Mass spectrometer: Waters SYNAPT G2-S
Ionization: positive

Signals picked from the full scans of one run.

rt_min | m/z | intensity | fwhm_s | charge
11.06 | 455.098 | 4.8e2 | 10 | -
11.06 | 252.022 | 5.4e2 | 1 | -
11.06 | 364.274 | 4.5e2 | 3 | -
11.06 | 137.005 | 4.3e2 | 6 | -
11.06 | 760.197 | 3.8e2 | 4 | -
11.06 | 219.007 | 7.6e2 | 5 | -
11.06 | 321.750 | 7.0e2 | 15 | 2
11.06 | 79.054 | 4.5e2 | 8 | -
11.06 | 410.263 | 4.4e2 | 3 | -
11.07 | 113.106 | 5.8e2 | 9 | -
11.07 | 250.074 | 4.3e2 | 2 | -
11.07 | 205.084 | 4.2e2 | 6 | -
11.07 | 610.159 | 4.1e2 | 12 | -
11.07 | 299.713 | 4.1e2 | 2 | -
11.09 | 257.190 | 7.4e2 | 7 | 2
11.09 | 219.081 | 4.3e2 | 8 | -
11.09 | 514.514 | 4.6e2 | 2 | -
11.10 | 486.483 | 5.0e2 | 5 | -
11.10 | 453.302 | 4.0e2 | 13 | -
11.10 | 176.069 | 7.0e2 | 17 | -
11.10 | 338.161 | 4.3e2 | 7 | -
11.10 | 263.047 | 3.8e2 | 3 | -
11.10 | 343.771 | 3.8e2 | 12 | -
11.10 | 136.009 | 6.5e2 | 16 | -
11.10 | 130.132 | 5.3e2 | 6 | -
11.10 | 142.037 | 3.9e2 | 4 | -
11.11 | 686.170 | 6.1e2 | 12 | -
11.11 | 147.044 | 5.4e2 | 16 | -
11.12 | 343.270 | 7.4e2 | 11 | -
11.12 | 321.233 | 7.3e2 | 4 | -
11.14 | 514.511 | 5.0e2 | 5 | -
11.14 | 350.101 | 4.1e2 | 4 | -
11.14 | 337.088 | 6.8e2 | 5 | -
11.14 | 173.058 | 6.6e2 | 9 | -
11.15 | 101.004 | 5.5e2 | 7 | -
11.15 | 265.041 | 5.0e2 | 13 | -
11.15 | 832.206 | 4.4e2 | 3 | -
11.15 | 833.197 | 5.1e2 | 2 | -
11.16 | 458.453 | 5.3e2 | 10 | 1
11.17 | 906.213 | 4.3e2 | 7 | -
11.17 | 219.007 | 8.1e2 | 8 | -
11.17 | 237.051 | 7.9e2 | 12 | -
11.17 | 136.008 | 5.9e2 | 7 | -
11.17 | 610.153 | 4.3e2 | 5 | -
11.17 | 238.020 | 4.2e2 | 5 | -
11.17 | 361.354 | 4.0e2 | 9 | -
11.17 | 278.710 | 7.0e2 | 10 | -
11.19 | 321.233 | 4.5e2 | 4 | -
11.19 | 176.069 | 5.9e2 | 10 | -
11.19 | 300.732 | 4.3e2 | 6 | -
11.23 | 455.095 | 4.0e2 | 6 | -
11.23 | 445.075 | 3.8e2 | 6 | -
11.25 | 470.326 | 5.6e2 | 9 | -
11.26 | 486.482 | 4.6e2 | 5 | -
11.26 | 386.302 | 6.5e2 | 2 | -
11.26 | 447.114 | 5.7e2 | 1 | -
11.26 | 385.792 | 5.2e2 | 1 | -
11.27 | 760.189 | 5.8e2 | 4 | -
11.27 | 906.220 | 3.9e2 | 2 | 1
11.27 | 311.034 | 3.8e2 | 4 | -
11.28 | 686.167 | 6.7e2 | 6 | -
11.28 | 322.167 | 4.6e2 | 3 | -
11.28 | 321.234 | 5.9e2 | 6 | -
11.31 | 834.197 | 5.5e2 | 4 | 1
11.31 | 445.067 | 5.0e2 | 3 | 1
11.32 | 407.314 | 5.1e2 | 3 | -
11.32 | 833.201 | 4.2e2 | 4 | -
11.32 | 513.367 | 5.0e2 | 1 | -
11.32 | 299.715 | 4.2e2 | 9 | -
11.33 | 299.713 | 4.1e2 | 1 | -
11.33 | 386.310 | 5.2e2 | 4 | -
11.33 | 686.173 | 4.9e2 | 4 | -
11.33 | 87.092 | 4.4e2 | 5 | -
11.34 | 760.182 | 6.3e2 | 11 | -
11.34 | 139.999 | 6.7e2 | 14 | -
11.34 | 610.157 | 6.6e2 | 15 | -
11.34 | 834.205 | 4.6e2 | 3 | -
11.34 | 311.037 | 4.4e2 | 5 | -
11.36 | 361.078 | 5.2e2 | 5 | -
11.36 | 471.074 | 4.3e2 | 5 | -
11.36 | 364.276 | 4.9e2 | 3 | -
11.36 | 137.004 | 4.0e2 | 3 | -
11.38 | 343.273 | 5.3e2 | 2 | -
11.38 | 342.755 | 5.2e2 | 7 | -
11.38 | 136.009 | 7.1e2 | 2 | -
11.38 | 685.178 | 6.5e2 | 5 | -
11.38 | 410.263 | 5.6e2 | 2 | -
11.38 | 458.452 | 4.8e2 | 3 | -
11.38 | 239.014 | 4.3e2 | 4 | -
11.38 | 255.025 | 4.0e2 | 3 | -
11.39 | 687.169 | 3.9e2 | 4 | -
11.39 | 219.080 | 4.4e2 | 1 | -
11.43 | 334.324 | 4.7e2 | 4 | -
11.43 | 385.794 | 4.6e2 | 7 | -
11.43 | 833.199 | 4.3e2 | 11 | -
11.45 | 611.151 | 4.0e2 | 5 | -
11.48 | 760.187 | 8.6e2 | 7 | -
11.48 | 343.273 | 5.4e2 | 6 | -
11.48 | 178.054 | 4.6e2 | 9 | -
11.48 | 62.990 | 4.3e2 | 4 | -
11.49 | 364.272 | 4.4e2 | 4 | 2
11.49 | 455.099 | 4.0e2 | 12 | -
11.50 | 321.233 | 4.6e2 | 7 | -
11.50 | 237.056 | 4.5e2 | 4 | -
11.50 | 263.050 | 4.0e2 | 12 | -
11.50 | 161.060 | 3.9e2 | 2 | -
11.51 | 142.035 | 4.0e2 | 4 | -
11.51 | 361.085 | 5.1e2 | 5 | -
11.52 | 136.009 | 6.2e2 | 10 | -
11.52 | 313.029 | 4.0e2 | 4 | -
11.53 | 411.096 | 6.6e2 | 4 | -
11.53 | 361.352 | 5.7e2 | 24 | -
11.53 | 238.016 | 5.2e2 | 3 | -
11.53 | 514.513 | 4.9e2 | 9 | -
11.53 | 376.945 | 3.8e2 | 3 | -
11.55 | 384.246 | 5.6e2 | 3 | -
11.55 | 87.091 | 4.1e2 | 3 | -
11.55 | 237.052 | 6.2e2 | 18 | -
11.55 | 611.157 | 3.8e2 | 7 | -
11.56 | 833.203 | 5.0e2 | 4 | -
11.56 | 347.169 | 4.8e2 | 6 | -
11.56 | 321.238 | 4.0e2 | 1 | -
11.57 | 300.229 | 7.4e2 | 5 | -
11.57 | 364.277 | 5.8e2 | 7 | -
11.57 | 239.013 | 4.2e2 | 10 | -
11.57 | 511.067 | 4.1e2 | 3 | -
11.57 | 321.750 | 7.9e2 | 23 | -
11.58 | 832.206 | 4.2e2 | 2 | -
11.60 | 117.998 | 5.0e2 | 3 | -
11.60 | 418.051 | 3.8e2 | 3 | -
11.60 | 321.232 | 5.2e2 | 2 | -
11.60 | 364.176 | 5.0e2 | 11 | -
11.60 | 760.189 | 7.7e2 | 1 | -
11.60 | 257.190 | 4.6e2 | 6 | 2
11.60 | 445.075 | 3.8e2 | 6 | -
11.61 | 176.069 | 6.0e2 | 4 | -
11.61 | 300.731 | 4.4e2 | 5 | -
11.61 | 161.048 | 7.1e2 | 3 | -
11.61 | 132.015 | 5.0e2 | 9 | -
11.61 | 428.832 | 4.5e2 | 4 | -
11.61 | 337.080 | 6.2e2 | 2 | 1
11.61 | 429.104 | 4.4e2 | 3 | -
11.61 | 610.162 | 4.1e2 | 2 | -
11.62 | 458.453 | 5.3e2 | 3 | -
11.62 | 205.083 | 3.8e2 | 7 | -
11.69 | 299.714 | 6.3e2 | 5 | -
11.69 | 834.198 | 4.0e2 | 15 | -
11.69 | 338.989 | 3.8e2 | 8 | -
11.69 | 238.104 | 4.3e2 | 6 | -
11.72 | 364.273 | 5.3e2 | 10 | -
11.72 | 237.049 | 5.2e2 | 3 | -
11.72 | 163.039 | 6.3e2 | 15 | -
11.72 | 447.116 | 4.3e2 | 6 | -
11.72 | 317.075 | 4.2e2 | 23 | -
11.72 | 343.270 | 7.7e2 | 3 | -
11.72 | 192.070 | 5.2e2 | 9 | -
11.72 | 832.206 | 5.1e2 | 1 | -
11.73 | 342.755 | 5.5e2 | 2 | -
11.73 | 263.048 | 4.0e2 | 3 | -
11.73 | 238.017 | 6.6e2 | 4 | -
11.73 | 281.143 | 8.2e2 | 24 | -
11.73 | 427.064 | 7.4e2 | 3 | -
11.74 | 341.212 | 5.4e2 | 1 | -
11.74 | 410.263 | 5.3e2 | 13 | -
11.74 | 338.162 | 4.2e2 | 2 | -
11.74 | 300.231 | 6.8e2 | 2 | -
11.77 | 350.101 | 5.3e2 | 5 | -
11.77 | 318.981 | 4.3e2 | 17 | -
11.77 | 906.218 | 4.0e2 | 2 | -
11.78 | 610.156 | 6.9e2 | 14 | -
11.78 | 81.070 | 7.7e2 | 24 | -
11.78 | 759.182 | 7.5e2 | 3 | -
11.78 | 239.015 | 4.6e2 | 4 | -
11.78 | 134.024 | 4.4e2 | 3 | -
11.78 | 313.028 | 3.7e2 | 12 | -
11.80 | 280.112 | 4.3e2 | 3 | -
11.80 | 833.202 | 4.2e2 | 4 | -
11.81 | 237.051 | 6.6e2 | 8 | -
11.81 | 150.025 | 5.5e2 | 3 | -
11.81 | 364.174 | 5.2e2 | 4 | -
11.81 | 132.014 | 4.2e2 | 6 | -
11.81 | 279.128 | 8.2e2 | 23 | -
11.81 | 611.154 | 4.0e2 | 4 | 1
11.83 | 427.290 | 5.9e2 | 3 | -
11.83 | 376.949 | 5.1e2 | 3 | -
11.83 | 250.071 | 4.8e2 | 4 | -
11.83 | 263.051 | 4.2e2 | 6 | -
11.84 | 760.189 | 6.4e2 | 6 | -
11.84 | 458.453 | 5.3e2 | 15 | -
11.84 | 475.016 | 4.0e2 | 5 | -
11.84 | 367.224 | 7.1e2 | 3 | -
11.84 | 445.069 | 4.1e2 | 3 | -
11.84 | 132.017 | 3.8e2 | 5 | -
11.86 | 238.104 | 4.4e2 | 8 | -
11.86 | 832.205 | 6.5e2 | 8 | -
11.86 | 760.181 | 5.3e2 | 5 | -
11.86 | 145.028 | 4.0e2 | 17 | -
11.90 | 536.141 | 4.2e2 | 7 | -
11.90 | 176.070 | 5.1e2 | 7 | -
11.90 | 453.303 | 3.8e2 | 7 | -
